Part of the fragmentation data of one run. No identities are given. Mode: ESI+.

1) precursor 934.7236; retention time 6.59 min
277.217 3
293.211 9
313.277 1
491.412 1
507.387 2
519.323 1
545.391 2
561.381 1
566.316 3
587.470 1
589.479 12
591.503 1
603.464 1
605.480 19
607.480 2
619.437 2
625.444 2
643.453 18
759.495 1
759.582 1
761.613 1
775.568 13
777.581 1
781.606 1
783.607 2
799.607 5
863.663 3
865.685 3
881.685 21
899.694 31
916.675 2
917.709 2
934.733 100

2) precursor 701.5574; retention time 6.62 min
266.282 4
267.287 4
279.272 4
311.259 7
312.263 6
337.274 88
338.277 100
364.260 48
365.264 41
390.279 4
391.282 5
460.280 4
461.284 6
560.507 52
683.519 7

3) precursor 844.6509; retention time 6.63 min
184.074 12
786.596 100
844.644 22

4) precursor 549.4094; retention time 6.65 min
119.080 14
157.105 4
159.118 13
183.115 9
193.012 18
223.154 3
306.147 6
307.143 23
549.409 100

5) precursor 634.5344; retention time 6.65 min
338.282 5
351.260 1
599.497 11
616.511 7
634.529 100

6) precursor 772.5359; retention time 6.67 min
184.075 8
185.075 3
186.079 2
337.270 2
463.226 2
603.521 2
603.536 1
630.523 1
631.511 7
631.537 2
729.476 16
772.529 100

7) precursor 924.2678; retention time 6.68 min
223.061 2
266.997 3
281.053 7
297.080 4
341.016 7
355.068 25
371.100 23
415.038 1
429.088 25
445.120 17
503.108 6
519.128 4
889.233 11
889.258 1
924.269 100

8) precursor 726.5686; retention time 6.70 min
337.274 100
363.290 12
364.262 4
390.277 55
460.282 6
585.525 36

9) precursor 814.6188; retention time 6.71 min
184.073 11
185.076 3
186.078 2
629.549 19
673.516 2
727.538 1
771.490 1
814.619 100

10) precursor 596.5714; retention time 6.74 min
59.064 21
135.118 3
149.136 5
299.224 4
325.236 68
339.278 3
353.267 47
379.281 11
519.440 48
561.476 19
579.486 7
579.524 4
596.572 100

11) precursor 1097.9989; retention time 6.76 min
283.228 21
284.230 21
285.239 20
286.245 13
287.247 4
311.258 10
312.261 9
313.274 29
314.278 28
315.281 12
340.291 4
521.458 36
522.459 81
523.463 70
524.467 28
539.465 6
540.469 17
541.470 14
542.481 6
556.496 43
557.497 97
558.502 100
559.503 44
560.502 38
576.571 23
900.691 5
918.689 4
1062.732 28
1080.740 61
1097.983 54

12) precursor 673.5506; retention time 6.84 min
59.065 19
309.295 2
311.254 4
311.293 8
312.257 5
377.265 2
381.298 8
382.301 14
383.319 11
384.305 3
384.320 9
412.346 4
412.363 3
427.330 2
468.410 1
495.444 2
496.445 2
521.443 1
521.467 2
522.449 12
540.467 9
547.485 3
550.470 2
550.493 8
568.507 2
569.453 4
588.468 9
617.351 1
638.523 9
638.547 3
638.587 2
655.442 2
656.474 1
656.520 2
656.561 9
673.548 100

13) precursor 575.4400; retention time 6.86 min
81.076 5
95.089 4
119.086 5
121.097 5
189.163 8
265.253 4
309.257 5
309.281 91
557.462 39
558.455 16
566.920 10
575.443 100

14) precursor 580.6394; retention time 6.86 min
59.064 12
215.181 7
233.191 22
307.226 10
313.274 100
517.457 8
545.458 51
563.469 19

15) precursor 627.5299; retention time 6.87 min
88.114 2
181.119 1
313.272 1
340.287 3
341.304 8
567.328 6
592.498 15
627.537 100

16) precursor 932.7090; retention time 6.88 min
275.201 2
283.265 2
293.215 8
310.288 2
367.245 1
505.331 2
605.476 14
619.451 4
641.405 2
641.438 8
659.422 3
659.448 12
879.668 4
879.715 2
897.677 21
915.680 6
932.720 100

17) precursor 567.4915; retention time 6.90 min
109.104 5
121.099 8
159.121 6
194.106 7
209.140 7
216.167 6
263.252 14
264.179 6
280.218 19
285.225 4
285.249 13
286.248 21
287.251 27
294.227 4
299.218 9
311.248 20
312.259 21
339.263 7
339.284 18
504.514 11
522.522 70
549.485 100
549.531 20
550.429 15
567.486 72

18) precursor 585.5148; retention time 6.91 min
285.245 5
286.244 13
287.248 13
288.252 5
311.256 8
312.260 11
313.263 12
314.270 10
337.271 5
338.276 9
339.282 15
340.287 11
548.471 8
549.483 6
550.480 100
568.492 6
585.515 50

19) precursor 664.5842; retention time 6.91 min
100.113 43
293.178 9
294.182 7
309.282 6
311.292 6
319.196 7
320.196 7
376.221 7
549.470 4
549.502 2
552.339 4
604.437 18
629.521 6
629.543 9
646.547 6
647.527 3
662.473 2
664.587 100

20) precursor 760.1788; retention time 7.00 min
184.074 100

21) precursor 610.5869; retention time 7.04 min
311.259 16
312.263 26
313.265 18
337.274 14
338.277 28
339.282 22
575.494 100
593.505 23

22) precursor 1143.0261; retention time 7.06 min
264.270 9
516.521 5
534.524 100
552.535 69
591.485 7
1143.016 10

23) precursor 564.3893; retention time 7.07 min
149.098 4
151.076 22
191.108 5
415.357 100
416.370 6
564.393 65

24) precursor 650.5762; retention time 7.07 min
59.063 100
60.083 11
237.225 11
277.213 6
313.275 8
334.242 13
339.288 13
351.244 4
354.277 4
573.475 22
573.498 6
632.628 9
633.505 46

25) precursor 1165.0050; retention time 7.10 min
574.517 100
613.478 84
1165.003 71

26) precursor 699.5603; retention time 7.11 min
59.063 8
59.072 9
337.295 4
383.330 12
408.328 8
409.331 12
576.508 7
579.552 46
594.520 19
599.497 7
599.529 15
601.509 39
614.477 5
664.518 15
681.498 21
699.569 100

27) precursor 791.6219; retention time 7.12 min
184.074 12
185.077 4
186.076 3
605.553 5
606.553 27
791.624 100

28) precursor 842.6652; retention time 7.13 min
309.280 23
507.374 5
657.577 18
782.494 6
807.634 100
825.629 4
842.664 79

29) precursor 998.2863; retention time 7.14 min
221.082 1
223.063 2
266.999 2
281.050 6
295.111 1
297.080 1
341.018 6
355.070 19
371.102 19
415.041 1
429.090 15
445.120 12
503.108 7
519.136 3
667.174 1
963.250 12
998.281 100

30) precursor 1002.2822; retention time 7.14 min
282.046 3
283.054 2
309.279 41
310.281 23
341.018 2
342.019 2
343.005 2
355.067 6
356.069 4
357.073 6
359.068 4
371.098 5
372.102 5
373.101 5
374.104 3
429.093 2
430.088 4
431.093 6
432.085 2
445.116 3
446.108 4
447.119 4
448.115 6
449.119 2
505.110 2
521.158 2
967.248 12
984.743 3
996.347 2
1002.285 100

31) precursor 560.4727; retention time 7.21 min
285.243 19
286.246 31
287.249 20
313.274 9
314.277 33
315.280 26
524.475 7
525.479 100
543.489 8

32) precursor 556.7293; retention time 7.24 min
257.214 5
283.226 23
285.245 20
311.258 18
313.275 33
339.291 5
371.223 5
507.467 10
521.456 100
523.473 5
539.399 9
539.453 9
539.479 7
539.525 7

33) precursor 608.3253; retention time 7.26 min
223.053 2
224.058 2
225.056 2
243.210 2
261.223 4
272.206 2
273.217 2
279.115 3
280.119 6
281.121 4
282.125 3
299.131 2
311.258 4
313.275 12
335.176 2
335.261 7
336.182 5
337.181 3
337.271 3
338.188 2
339.289 7
495.198 2
552.261 2
573.487 37
591.500 11
608.323 100

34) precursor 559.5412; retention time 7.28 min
285.243 12
286.246 13
313.275 10
314.278 15
524.476 100

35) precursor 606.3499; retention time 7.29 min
57.073 4
147.021 4
147.117 5
159.081 7
193.042 5
205.041 5
213.165 5
214.167 6
215.143 14
216.146 12
223.052 42
224.055 20
225.067 5
241.062 12
242.066 6
243.174 7
244.179 6
271.206 24
272.210 39
279.115 100
280.118 88
287.023 4
297.126 14
298.130 11
305.034 5
335.178 58
336.182 73
343.087 10
344.091 10
361.097 7
362.099 6
418.162 4
438.133 5
493.189 6
494.195 17
550.257 27

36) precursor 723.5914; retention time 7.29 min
71.090 2
309.284 4
423.306 2
423.319 15
424.319 9
426.320 4
429.369 2
450.324 2
451.347 16
452.347 31
477.340 4
478.355 6
478.380 1
479.380 1
480.368 6
522.456 7
522.469 7
548.451 3
548.475 21
582.540 14
589.486 7
608.541 10
608.565 6
622.320 6
706.502 3
723.591 100

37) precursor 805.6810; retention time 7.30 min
184.074 24
362.281 1
414.310 3
415.324 3
445.320 3
506.375 1
508.365 2
508.398 2
534.385 2
547.463 2
550.503 1
576.506 2
601.514 1
605.548 1
606.555 2
620.574 8
664.577 3
715.548 2
752.581 2
788.619 5
805.678 100

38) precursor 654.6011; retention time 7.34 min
88.079 12
88.114 88
341.307 5
619.548 18
637.319 13
654.597 100

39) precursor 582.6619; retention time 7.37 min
59.060 6
237.223 4
285.242 15
311.260 63
313.272 5
337.262 8
339.290 9
533.492 14
547.470 100
547.529 8
549.480 6
550.475 5
565.477 17

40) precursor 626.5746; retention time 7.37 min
59.064 30
121.100 4
123.117 4
183.174 5
263.232 7
264.241 8
265.241 5
327.254 29
328.258 53
329.259 39
339.290 7
353.267 46
354.274 83
355.276 80
379.285 17
380.291 45
381.293 48
382.306 30
383.306 26
407.317 16
408.316 30
409.323 42
410.334 8
411.333 5
437.344 5
438.365 4
439.374 4
493.423 5
519.444 5
520.445 33
521.447 100
548.478 13
549.478 87
575.504 10
591.513 5
609.500 14

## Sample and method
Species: Homo sapiens
Dose: 1 uM
Material: white adipose tissue
Method: positive ion mode
Time: 7 days
Data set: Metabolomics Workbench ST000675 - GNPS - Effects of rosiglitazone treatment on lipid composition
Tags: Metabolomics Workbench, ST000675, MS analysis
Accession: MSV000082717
